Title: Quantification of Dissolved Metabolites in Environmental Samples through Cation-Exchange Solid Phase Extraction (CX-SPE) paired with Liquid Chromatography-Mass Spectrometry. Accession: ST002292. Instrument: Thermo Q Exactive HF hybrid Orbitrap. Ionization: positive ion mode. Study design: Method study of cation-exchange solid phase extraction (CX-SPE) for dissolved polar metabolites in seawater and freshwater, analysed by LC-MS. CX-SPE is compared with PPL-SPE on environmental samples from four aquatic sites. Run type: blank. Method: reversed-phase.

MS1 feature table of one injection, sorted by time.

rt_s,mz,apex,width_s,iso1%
56,110.097,1.2e5,2,-
56,308.017,1.0e5,3,-
56,363.284,1.0e5,2,-
56,156.987,8.7e4,19,-
56,218.005,7.6e4,2,-
57,175.097,1.1e5,2,-
57,152.036,1.0e5,23,-
57,412.965,9.3e4,2,-
57,184.028,8.5e4,2,-
57,128.071,7.8e4,2,-
57,177.552,7.8e4,7,-
57,233.100,1.9e5,2,-
57,256.176,1.5e5,3,-
57,131.064,1.0e5,2,-
57,255.938,7.0e4,2,-
57,126.998,6.2e4,3,-
57,177.055,1.8e5,119,-
57,581.881,9.9e4,5,-
57,302.947,8.3e4,7,-
57,99.014,7.1e4,2,-
57,129.055,6.7e4,2,-
57,115.958,6.1e4,1,-
58,109.076,2.7e5,2,-
58,317.923,1.2e5,3,-
58,630.438,6.8e4,8,-
58,189.044,3.0e5,2,-
58,207.054,1.4e5,2,-
58,147.990,1.2e5,12,-
58,117.960,1.1e5,8,-
58,130.086,1.1e5,3,-
58,203.050,1.0e5,3,-
58,309.034,9.2e4,2,-
58,127.045,8.6e4,14,-
58,230.070,2.1e5,2,-
58,161.081,1.9e5,2,-
58,152.107,1.2e5,2,-
58,167.982,8.8e4,4,-
58,249.055,8.4e4,2,-
58,169.122,6.6e4,6,-
59,188.564,2.2e5,15,-
59,129.979,1.9e5,56,-
59,194.018,1.1e5,5,-
59,189.001,1.0e5,8,-
59,236.950,7.4e4,8,-
59,130.526,6.0e4,4,-
59,208.575,5.8e4,3,-
59,137.988,2.6e5,20,-
59,162.007,2.2e5,16,-
59,201.034,2.0e5,3,-
59,515.394,1.2e5,6,-
59,567.884,1.2e5,15,-
59,150.521,1.1e5,13,-
59,298.042,1.1e5,8,-
59,162.046,1.1e5,35,-
59,215.994,1.0e5,18,-
59,330.942,1.0e5,20,-
59,255.944,9.7e4,7,-
59,173.039,8.3e4,2,-
59,103.095,7.5e4,7,-
59,139.030,7.3e4,7,-
59,297.012,6.2e4,3,-
59,269.125,5.7e4,2,-
59,209.154,5.3e4,3,-
59,149.024,2.7e5,51,-
59,129.102,2.1e5,2,-
59,355.947,2.0e5,8,-
59,110.522,1.5e5,10,-
59,196.998,1.5e5,8,-
59,148.523,1.4e5,16,-
59,300.951,1.3e5,8,-
59,235.980,9.4e4,6,-
59,237.989,8.4e4,8,-
59,94.025,6.4e4,3,-
59,261.962,6.3e4,3,-
59,351.962,5.8e4,1,-
59,220.051,5.7e4,4,-
60,174.149,1.5e5,2,-
60,97.515,9.4e4,6,-
60,200.014,8.9e4,4,-
60,149.014,5.9e4,6,-
60,127.039,5.4e4,2,-
60,252.974,5.2e4,2,-
60,200.165,2.0e5,2,-
60,139.988,1.8e5,16,-
60,158.154,1.1e5,5,-
60,98.995,9.0e4,9,-
60,259.033,8.2e4,4,-
60,334.909,7.8e4,7,-
60,290.964,7.6e4,3,-
60,130.065,6.9e4,7,-
60,115.958,6.8e4,3,-
60,133.968,6.2e4,3,-
60,369.288,3.6e5,10,-
60,126.990,2.3e5,27,-
60,349.944,1.6e5,12,-
60,124.076,1.5e5,3,-
60,99.014,1.1e5,4,-
60,125.038,1.1e5,12,-
60,245.096,7.3e4,4,-
60,140.021,6.9e4,7,-
